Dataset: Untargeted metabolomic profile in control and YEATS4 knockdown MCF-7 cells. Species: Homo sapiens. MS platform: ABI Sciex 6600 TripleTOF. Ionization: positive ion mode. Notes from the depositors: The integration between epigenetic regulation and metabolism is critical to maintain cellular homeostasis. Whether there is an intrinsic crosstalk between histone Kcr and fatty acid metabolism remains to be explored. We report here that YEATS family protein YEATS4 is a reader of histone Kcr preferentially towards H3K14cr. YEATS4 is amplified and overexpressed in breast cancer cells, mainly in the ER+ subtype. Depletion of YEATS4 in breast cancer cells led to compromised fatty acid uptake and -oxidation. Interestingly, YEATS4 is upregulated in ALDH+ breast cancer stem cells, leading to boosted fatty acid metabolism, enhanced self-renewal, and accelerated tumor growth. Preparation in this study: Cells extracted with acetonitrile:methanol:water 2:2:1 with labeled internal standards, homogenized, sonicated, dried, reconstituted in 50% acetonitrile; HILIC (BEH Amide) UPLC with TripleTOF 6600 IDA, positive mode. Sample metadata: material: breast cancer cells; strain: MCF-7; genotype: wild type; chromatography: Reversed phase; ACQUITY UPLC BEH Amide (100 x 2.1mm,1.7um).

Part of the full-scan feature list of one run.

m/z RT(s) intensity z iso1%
876.620 306 2.3e3 - -
616.680 306 2.2e3 - -
454.715 306 2.1e3 - -
878.608 306 2.0e3 - -
596.706 306 2.0e3 - -
914.576 306 1.9e3 - -
974.598 306 1.8e3 - -
695.668 306 1.8e3 - -
727.668 306 1.8e3 - -
874.630 306 1.7e3 - -
796.629 306 1.6e3 1 64
745.647 306 1.5e3 - -
546.719 306 1.5e3 - -
795.631 306 1.5e3 - -
86.911 306 1.8e3 - -
638.726 306 1.8e3 - -
508.685 306 1.5e3 - -
218.147 308 8.5e3 1 13
214.137 308 1.8e3 - -
192.108 308 1.8e3 - -
188.080 308 5.0e3 1 11
236.896 308 1.6e3 - -
204.131 309 6.9e3 - -
102.094 309 5.9e3 1 8
168.082 309 4.7e3 - -
798.325 309 4.6e3 2 81
228.106 309 3.1e3 - -
713.269 309 2.7e3 2 72
95.063 309 2.3e3 - -
779.347 309 1.5e3 2 89
555.095 310 2.5e3 1 26
76.077 310 2.0e3 - -
166.091 311 2.4e3 - -
577.684 311 2.1e3 2 50
554.293 311 1.8e3 - -
267.118 311 1.7e3 - -
217.126 311 1.0e4 - -
248.158 311 5.9e3 1 11
258.117 311 3.4e3 - -
531.298 313 2.4e3 1 27
607.214 313 2.0e3 1 25
569.256 313 1.9e3 1 23
144.106 314 8.1e3 1 8
203.146 314 4.1e3 - -
841.300 314 3.2e3 1 42
449.235 314 2.8e3 - -
320.176 314 1.6e3 - -
165.060 314 3.9e3 - -
288.214 314 1.9e3 1 15
72.083 315 1.5e4 1 6
182.087 315 5.0e3 - -
150.063 315 3.8e3 - -
133.036 315 2.6e3 - -
152.075 316 3.0e3 1 12
117.077 316 2.7e3 - -
207.105 316 1.7e3 - -
231.154 316 1.5e3 - -
71.954 317 2.3e3 - -
118.090 318 1.5e4 1 6
215.147 318 3.8e3 - -
174.039 318 1.5e3 - -
98.978 318 1.5e4 - -
729.811 318 9.1e3 2 63
748.789 318 8.9e3 2 67
148.047 318 5.6e3 - -
279.104 318 2.7e3 - -
456.336 318 2.6e3 1 30
327.019 318 2.0e3 - -
691.851 318 1.9e3 - -
130.090 318 1.8e3 - -
408.214 318 1.7e3 - -
740.801 318 1.7e3 2 65
81.047 318 1.6e3 - -
826.838 319 8.1e3 2 77
241.164 319 7.6e3 - -
250.997 319 4.8e3 - -
140.006 319 4.3e3 - -
205.093 319 4.2e3 - -
389.217 319 3.1e3 - -
818.851 319 2.4e3 2 79
217.115 319 2.1e3 - -
129.069 319 2.0e3 - -
345.029 319 1.6e3 - -
769.900 319 1.5e3 2 77
807.859 320 1.3e4 2 69
136.066 320 9.0e3 1 8
289.060 320 6.0e3 1 15
741.781 320 5.0e3 2 68
227.122 320 4.8e3 - -
305.136 320 4.7e3 - -
123.059 320 4.7e3 - -
378.148 320 3.1e3 1 30
799.868 320 2.3e3 2 83
733.792 320 1.7e3 2 71
146.086 320 1.7e3 - -
722.802 321 7.0e3 2 65
259.149 321 6.9e3 - -
606.197 321 5.0e3 2 54
936.498 321 4.9e3 1 23
160.102 321 3.1e3 - -
